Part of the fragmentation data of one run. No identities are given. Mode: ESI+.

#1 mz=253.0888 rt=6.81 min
x=59.061 y=1000
x=108.927 y=77
x=116.968 y=376
x=132.963 y=21
x=168.984 y=50
x=195.036 y=457

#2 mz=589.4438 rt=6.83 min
x=59.061 y=1000
x=60.064 y=27
x=67.055 y=21
x=92.019 y=25
x=95.086 y=27
x=217.018 y=71
x=292.203 y=26
x=333.289 y=56
x=530.431 y=124
x=589.444 y=873

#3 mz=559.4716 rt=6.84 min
x=59.061 y=275
x=67.055 y=229
x=69.071 y=143
x=71.086 y=57
x=79.055 y=58
x=81.070 y=268
x=83.086 y=127
x=92.022 y=77
x=93.070 y=186
x=95.086 y=1000
x=97.102 y=123
x=105.070 y=55
x=107.086 y=124
x=109.101 y=151
x=119.086 y=166
x=121.101 y=294
x=133.101 y=60
x=135.117 y=103
x=145.101 y=56
x=149.133 y=58
x=319.224 y=53
x=559.470 y=799

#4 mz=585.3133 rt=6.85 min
x=59.061 y=29
x=116.968 y=694
x=134.979 y=31
x=152.989 y=23
x=195.036 y=1000
x=196.039 y=28
x=299.138 y=23
x=361.232 y=77
x=567.398 y=34

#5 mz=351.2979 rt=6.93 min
x=62.982 y=31
x=83.022 y=1000
x=281.131 y=29
x=291.266 y=178
x=324.151 y=152
x=351.298 y=679

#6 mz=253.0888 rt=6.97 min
x=59.061 y=1000
x=108.927 y=60
x=116.968 y=355
x=168.984 y=36
x=195.036 y=425

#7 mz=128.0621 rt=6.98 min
x=70.066 y=1000
x=83.086 y=27
x=85.077 y=23
x=92.019 y=66
x=92.025 y=31
x=110.097 y=23
x=111.092 y=35
x=128.062 y=822

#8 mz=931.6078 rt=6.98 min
x=69.035 y=47
x=83.050 y=40
x=83.086 y=39
x=147.117 y=78
x=159.080 y=36
x=215.142 y=56
x=223.052 y=307
x=241.062 y=45
x=244.997 y=40
x=268.299 y=525
x=269.303 y=41
x=271.205 y=89
x=279.114 y=140
x=311.306 y=95
x=335.176 y=55
x=397.061 y=43
x=433.155 y=77
x=453.122 y=110
x=509.185 y=204
x=565.246 y=84
x=621.310 y=1000
x=622.313 y=133

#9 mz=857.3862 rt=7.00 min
x=86.097 y=47
x=92.024 y=24
x=104.071 y=31
x=116.968 y=1000
x=134.978 y=97
x=152.989 y=51
x=184.073 y=182
x=195.036 y=920
x=236.167 y=53
x=237.083 y=850
x=238.087 y=38

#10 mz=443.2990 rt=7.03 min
x=53.994 y=20
x=59.061 y=49
x=81.070 y=29
x=95.086 y=30
x=142.938 y=37
x=354.099 y=27
x=443.298 y=1000

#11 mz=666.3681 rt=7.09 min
x=57.071 y=148
x=69.035 y=41
x=83.050 y=40
x=92.021 y=25
x=147.117 y=94
x=215.142 y=49
x=223.051 y=261
x=241.062 y=39
x=244.997 y=54
x=271.205 y=74
x=279.114 y=122
x=321.029 y=24
x=335.177 y=28
x=397.061 y=28
x=433.154 y=123
x=453.120 y=98
x=509.185 y=168
x=510.185 y=26
x=565.249 y=59
x=621.310 y=1000
x=622.314 y=159
x=666.367 y=242

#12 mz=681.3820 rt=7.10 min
x=57.071 y=33
x=59.061 y=1000
x=60.082 y=215
x=83.050 y=44
x=117.010 y=79
x=223.051 y=97
x=271.206 y=21
x=279.114 y=39
x=361.096 y=22
x=417.159 y=39
x=453.122 y=31
x=509.186 y=46
x=565.246 y=33
x=621.310 y=124
x=622.314 y=61
x=623.325 y=92
x=681.388 y=21

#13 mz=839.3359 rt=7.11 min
x=86.097 y=21
x=165.031 y=64
x=184.073 y=95
x=217.018 y=357
x=353.187 y=30
x=644.295 y=28
x=645.307 y=1000
x=646.311 y=120

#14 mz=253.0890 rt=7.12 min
x=59.061 y=1000
x=108.927 y=342
x=116.968 y=423
x=126.937 y=60
x=132.963 y=97
x=150.956 y=35
x=168.984 y=193
x=193.002 y=21
x=195.036 y=460
x=211.032 y=21

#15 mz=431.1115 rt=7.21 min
x=56.050 y=69
x=57.070 y=23
x=59.061 y=78
x=60.082 y=123
x=61.011 y=32
x=71.086 y=23
x=85.065 y=39
x=90.977 y=40
x=92.020 y=84
x=104.053 y=251
x=116.968 y=988
x=133.032 y=137
x=134.979 y=41
x=150.058 y=262
x=152.989 y=25
x=195.036 y=1000
x=237.083 y=690
x=268.300 y=100
x=269.304 y=23
x=311.307 y=29
x=382.330 y=27

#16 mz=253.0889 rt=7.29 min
x=59.061 y=1000
x=108.927 y=315
x=116.968 y=485
x=126.937 y=47
x=132.963 y=83
x=150.955 y=36
x=168.984 y=244
x=193.003 y=31
x=195.036 y=466

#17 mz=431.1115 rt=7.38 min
x=58.066 y=139
x=59.061 y=101
x=60.082 y=112
x=69.071 y=38
x=83.085 y=28
x=85.066 y=26
x=90.977 y=30
x=105.070 y=23
x=116.968 y=1000
x=134.979 y=29
x=140.144 y=33
x=195.036 y=698
x=237.083 y=790
x=268.299 y=188
x=269.304 y=39
x=311.304 y=48
x=358.307 y=43
x=358.347 y=33

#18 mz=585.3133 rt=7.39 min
x=58.066 y=121
x=73.029 y=22
x=116.968 y=763
x=134.979 y=33
x=140.143 y=73
x=195.036 y=1000
x=196.039 y=27
x=333.275 y=29
x=445.401 y=24
x=472.412 y=33

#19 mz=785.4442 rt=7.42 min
x=116.968 y=771
x=120.081 y=44
x=134.979 y=41
x=152.989 y=21
x=184.073 y=125
x=195.036 y=1000

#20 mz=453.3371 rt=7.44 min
x=57.071 y=30
x=60.082 y=57
x=69.071 y=35
x=73.029 y=31
x=81.070 y=31
x=89.060 y=184
x=92.020 y=152
x=152.088 y=31
x=155.070 y=42
x=163.133 y=49
x=216.860 y=33
x=259.065 y=72
x=301.142 y=50
x=336.328 y=48
x=413.266 y=1000

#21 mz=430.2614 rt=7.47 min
x=59.061 y=112
x=60.081 y=56
x=104.053 y=21
x=116.968 y=307
x=134.978 y=26
x=195.036 y=354
x=237.083 y=237
x=268.300 y=74
x=311.304 y=26
x=358.307 y=1000
x=359.311 y=98
x=394.284 y=63
x=430.261 y=407

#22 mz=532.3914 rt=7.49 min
x=57.071 y=40
x=59.061 y=1000
x=60.082 y=328
x=249.067 y=228
x=305.130 y=378
x=306.134 y=22
x=361.192 y=697
x=362.196 y=39
x=417.255 y=270
x=473.318 y=495
x=474.321 y=48
x=532.391 y=77

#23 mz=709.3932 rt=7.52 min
x=92.020 y=32
x=92.025 y=22
x=116.968 y=1000
x=134.979 y=84
x=152.989 y=27
x=195.036 y=958
x=237.083 y=949
x=238.087 y=25

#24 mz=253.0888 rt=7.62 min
x=59.061 y=1000
x=95.086 y=20
x=108.927 y=417
x=116.968 y=393
x=126.937 y=60
x=132.963 y=99
x=150.956 y=49
x=168.984 y=297
x=193.004 y=22
x=195.036 y=411
x=211.031 y=49

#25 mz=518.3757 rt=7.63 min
x=57.071 y=39
x=92.022 y=45
x=100.112 y=21
x=188.071 y=36
x=249.067 y=290
x=305.130 y=450
x=361.192 y=1000
x=361.238 y=23
x=362.196 y=68
x=417.255 y=417
x=418.258 y=22
x=473.317 y=742
x=474.320 y=90
x=518.375 y=84

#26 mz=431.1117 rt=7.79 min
x=59.061 y=40
x=60.082 y=94
x=85.066 y=21
x=116.968 y=1000
x=134.979 y=105
x=195.036 y=826
x=226.953 y=25
x=237.083 y=720
x=268.300 y=104
x=311.306 y=25

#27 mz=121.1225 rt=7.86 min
x=53.003 y=508
x=59.050 y=983
x=60.045 y=881
x=60.053 y=786
x=61.029 y=446
x=65.039 y=526
x=92.020 y=1000
x=93.045 y=704

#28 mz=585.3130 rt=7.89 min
x=116.968 y=704
x=125.015 y=59
x=152.026 y=183
x=152.989 y=31
x=169.004 y=48
x=195.036 y=1000
x=196.040 y=35
x=198.032 y=227
x=262.045 y=417
x=263.048 y=28
x=308.051 y=229

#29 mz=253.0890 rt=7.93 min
x=59.061 y=1000
x=108.927 y=399
x=116.968 y=507
x=126.937 y=63
x=132.963 y=106
x=150.956 y=24
x=168.984 y=278
x=195.036 y=392
x=211.030 y=21

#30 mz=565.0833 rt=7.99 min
x=89.060 y=51
x=116.968 y=622
x=118.984 y=29
x=133.086 y=25
x=134.979 y=24
x=152.989 y=21
x=159.015 y=31
x=161.031 y=20
x=184.856 y=21
x=192.897 y=21
x=195.036 y=1000
x=196.040 y=20
x=268.949 y=59
x=310.997 y=51
x=329.007 y=86
x=371.054 y=618
x=372.058 y=27

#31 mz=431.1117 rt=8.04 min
x=59.061 y=31
x=60.082 y=77
x=85.065 y=36
x=90.977 y=28
x=92.023 y=88
x=116.968 y=1000
x=134.979 y=34
x=152.989 y=44
x=165.091 y=77
x=195.036 y=932
x=237.083 y=799
x=268.300 y=118
x=311.305 y=71

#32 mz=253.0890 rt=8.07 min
x=59.061 y=1000
x=92.021 y=40
x=108.927 y=348
x=116.968 y=510
x=126.937 y=77
x=132.963 y=94
x=168.984 y=238
x=195.036 y=411
x=211.031 y=32

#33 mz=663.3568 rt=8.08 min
x=57.071 y=42
x=68.038 y=28
x=86.097 y=27
x=92.019 y=47
x=92.024 y=56
x=102.137 y=26
x=195.036 y=37
x=217.018 y=1000
x=218.021 y=33
x=259.239 y=31
x=311.228 y=31
x=327.077 y=78
x=383.140 y=178
x=439.203 y=201
x=469.329 y=707
x=495.266 y=393
x=607.387 y=166

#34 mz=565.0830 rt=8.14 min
x=89.060 y=52
x=116.968 y=588
x=118.984 y=42
x=133.065 y=43
x=133.086 y=24
x=134.978 y=21
x=159.015 y=30
x=184.856 y=27
x=195.036 y=1000
x=196.039 y=21
x=203.143 y=25
x=268.950 y=70
x=310.996 y=48
x=329.007 y=83
x=353.044 y=23
x=371.054 y=606
x=372.057 y=34
x=547.332 y=21

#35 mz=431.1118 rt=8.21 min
x=59.061 y=42
x=60.082 y=76
x=85.065 y=26
x=90.977 y=27
x=92.022 y=85
x=116.968 y=1000
x=134.096 y=32
x=134.979 y=83
x=152.989 y=26
x=159.015 y=20
x=191.980 y=21
x=195.036 y=865
x=196.040 y=21
x=237.083 y=669
x=259.011 y=21
x=268.299 y=103
x=311.304 y=30

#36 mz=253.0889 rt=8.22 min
x=59.061 y=1000
x=108.927 y=355
x=116.968 y=501
x=126.937 y=53
x=132.963 y=113
x=150.973 y=29
x=168.984 y=229
x=195.036 y=442
x=211.031 y=38

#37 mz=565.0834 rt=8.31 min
x=89.060 y=60
x=116.968 y=656
x=118.984 y=42
x=133.086 y=27
x=134.978 y=25
x=159.015 y=26
x=184.856 y=33
x=192.898 y=21
x=195.036 y=1000
x=196.039 y=27
x=268.949 y=65
x=310.997 y=46
x=329.008 y=85
x=353.044 y=22
x=371.054 y=708
x=372.056 y=39

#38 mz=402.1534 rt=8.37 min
x=70.053 y=188
x=83.061 y=164
x=92.020 y=57
x=105.070 y=50
x=108.081 y=33
x=173.021 y=133
x=188.068 y=39
x=198.052 y=45
x=200.070 y=44
x=212.068 y=119
x=216.064 y=38
x=229.094 y=135
x=241.094 y=203
x=257.089 y=105
x=262.083 y=38
x=267.074 y=114
x=331.130 y=44
x=359.130 y=34
x=374.102 y=52
x=374.147 y=1000
x=375.150 y=53
x=402.156 y=188

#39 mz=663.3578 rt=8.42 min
x=51.942 y=21
x=74.047 y=30
x=92.021 y=105
x=217.018 y=1000
x=225.754 y=28
x=267.875 y=33
x=327.077 y=133
x=383.140 y=150
x=439.203 y=175
x=469.329 y=601
x=470.332 y=39
x=495.266 y=333
x=551.325 y=52
x=607.388 y=114

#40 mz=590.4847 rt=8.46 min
x=116.968 y=979
x=134.978 y=111
x=152.989 y=38
x=195.036 y=1000
x=196.040 y=23
x=237.083 y=908
x=238.087 y=40
x=354.409 y=306
x=355.412 y=50

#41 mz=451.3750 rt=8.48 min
x=57.071 y=12
x=59.061 y=15
x=60.082 y=464
x=61.085 y=17
x=71.086 y=35
x=73.029 y=18
x=89.060 y=16
x=149.023 y=79
x=155.069 y=12
x=217.017 y=10
x=379.104 y=10
x=451.375 y=1000

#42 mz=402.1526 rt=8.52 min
x=69.045 y=44
x=70.053 y=157
x=83.061 y=152
x=84.069 y=39
x=92.018 y=26
x=92.023 y=46
x=105.070 y=43
x=118.065 y=33
x=120.081 y=40
x=173.020 y=91
x=188.068 y=40
x=200.069 y=44
x=212.068 y=107
x=216.062 y=45
x=229.095 y=59
x=241.094 y=201
x=257.088 y=32
x=262.085 y=38
x=359.130 y=43
x=374.147 y=1000
x=375.151 y=110
x=402.152 y=151

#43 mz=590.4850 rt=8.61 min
x=81.070 y=23
x=92.021 y=123
x=93.070 y=24
x=95.086 y=34
x=109.102 y=22
x=116.968 y=938
x=134.979 y=73
x=195.036 y=962
x=237.083 y=1000
x=238.085 y=37
x=354.409 y=292
x=355.414 y=23

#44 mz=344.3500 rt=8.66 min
x=57.071 y=28
x=89.060 y=97
x=133.086 y=109
x=327.199 y=58
x=344.350 y=1000

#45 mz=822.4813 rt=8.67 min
x=60.081 y=15
x=86.097 y=103
x=92.018 y=10
x=92.024 y=23
x=104.107 y=12
x=125.000 y=49
x=184.073 y=467
x=822.478 y=1000

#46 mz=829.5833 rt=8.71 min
x=104.882 y=24
x=184.074 y=112
x=188.145 y=25
x=203.143 y=29
x=219.174 y=1000
x=220.178 y=39
x=231.175 y=25
x=234.251 y=28
x=437.794 y=24
x=829.581 y=375

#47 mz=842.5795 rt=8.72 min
x=59.061 y=1000
x=60.082 y=247
x=86.097 y=44
x=92.020 y=32
x=125.000 y=34
x=184.073 y=164

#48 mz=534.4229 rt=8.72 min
x=60.082 y=40
x=81.070 y=22
x=88.076 y=35
x=92.020 y=42
x=116.968 y=543
x=195.036 y=1000
x=196.039 y=38
x=340.393 y=181

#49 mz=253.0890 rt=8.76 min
x=59.061 y=1000
x=92.022 y=29
x=108.927 y=308
x=116.968 y=487
x=126.937 y=42
x=132.963 y=88
x=150.956 y=36
x=168.984 y=186
x=193.003 y=31
x=195.036 y=415

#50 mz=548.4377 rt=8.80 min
x=59.061 y=24
x=83.086 y=46
x=95.086 y=22
x=100.113 y=107
x=101.116 y=22
x=116.968 y=73
x=161.132 y=30
x=175.147 y=24
x=195.036 y=163
x=235.169 y=21
x=354.409 y=1000
x=355.412 y=107
x=548.443 y=28

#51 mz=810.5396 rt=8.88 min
x=60.082 y=33
x=86.097 y=161
x=125.000 y=104
x=184.073 y=1000
x=185.076 y=29
x=810.539 y=88

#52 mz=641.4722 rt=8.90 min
x=92.021 y=32
x=116.968 y=695
x=134.979 y=27
x=195.036 y=1000
x=196.040 y=29
x=325.213 y=22
x=361.232 y=511
x=362.236 y=49
x=641.472 y=297

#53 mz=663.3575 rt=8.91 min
x=57.070 y=52
x=59.061 y=54
x=116.968 y=38
x=138.016 y=28
x=195.035 y=25
x=217.018 y=1000
x=217.039 y=42
x=327.079 y=138
x=383.140 y=109
x=439.203 y=206
x=469.328 y=708
x=470.329 y=108
x=495.266 y=223
x=551.329 y=51
x=607.390 y=140

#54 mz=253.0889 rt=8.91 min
x=59.061 y=1000
x=67.055 y=20
x=81.070 y=24
x=95.086 y=24
x=108.927 y=136
x=116.968 y=433
x=126.937 y=23
x=132.963 y=34
x=150.956 y=22
x=168.984 y=90
x=195.036 y=430

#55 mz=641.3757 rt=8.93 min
x=116.968 y=666
x=195.036 y=1000
x=196.040 y=22
x=361.232 y=282

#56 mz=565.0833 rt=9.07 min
x=86.097 y=27
x=89.060 y=61
x=104.108 y=41
x=116.968 y=590
x=118.984 y=47
x=133.086 y=34
x=134.979 y=23
x=159.015 y=28
x=184.073 y=20
x=184.856 y=31
x=195.036 y=1000
x=268.950 y=63
x=310.996 y=57
x=329.007 y=97
x=353.043 y=29
x=371.054 y=627
x=372.059 y=33
x=547.332 y=25

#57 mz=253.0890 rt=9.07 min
x=59.061 y=1000
x=92.023 y=27
x=108.927 y=357
x=116.968 y=460
x=126.937 y=70
x=132.963 y=125
x=150.955 y=34
x=168.984 y=293
x=193.004 y=36
x=195.036 y=440
x=211.031 y=53

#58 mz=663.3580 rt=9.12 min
x=57.071 y=40
x=184.073 y=31
x=217.018 y=1000
x=234.921 y=26
x=321.061 y=27
x=327.077 y=63
x=383.139 y=161
x=439.203 y=159
x=450.787 y=27
x=469.329 y=536
x=470.332 y=52
x=495.265 y=281
x=551.327 y=56
x=607.388 y=94

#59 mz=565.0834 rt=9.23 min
x=89.060 y=54
x=116.968 y=635
x=118.984 y=33
x=133.086 y=32
x=134.979 y=24
x=152.989 y=20
x=159.015 y=25
x=184.856 y=23
x=192.897 y=23
x=195.036 y=1000
x=268.949 y=66
x=310.997 y=64
x=329.007 y=107
x=353.042 y=26
x=371.054 y=672
x=372.058 y=40

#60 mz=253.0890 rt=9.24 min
x=59.061 y=1000
x=108.927 y=302
x=116.968 y=501
x=126.937 y=39
x=132.963 y=98
x=150.955 y=34
x=168.984 y=244
x=195.036 y=426
x=211.031 y=31

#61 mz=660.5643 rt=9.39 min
x=92.020 y=27
x=116.968 y=99
x=184.073 y=85
x=195.036 y=143
x=237.083 y=113
x=424.487 y=1000
x=425.490 y=104

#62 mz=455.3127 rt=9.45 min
x=66.958 y=29
x=71.086 y=49
x=81.071 y=37
x=111.044 y=37
x=113.895 y=37
x=341.063 y=36
x=405.257 y=36
x=413.265 y=1000
x=414.269 y=512
x=417.189 y=40
x=455.311 y=667

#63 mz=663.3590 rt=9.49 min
x=57.071 y=21
x=60.082 y=23
x=86.097 y=167
x=125.000 y=89
x=184.073 y=1000
x=185.077 y=142
x=217.018 y=479
x=327.078 y=45
x=383.140 y=72
x=439.204 y=77
x=469.330 y=271
x=470.333 y=23
x=495.266 y=136
x=607.389 y=45

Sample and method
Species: Homo sapiens
Instrument: Q-Exactive MS
Study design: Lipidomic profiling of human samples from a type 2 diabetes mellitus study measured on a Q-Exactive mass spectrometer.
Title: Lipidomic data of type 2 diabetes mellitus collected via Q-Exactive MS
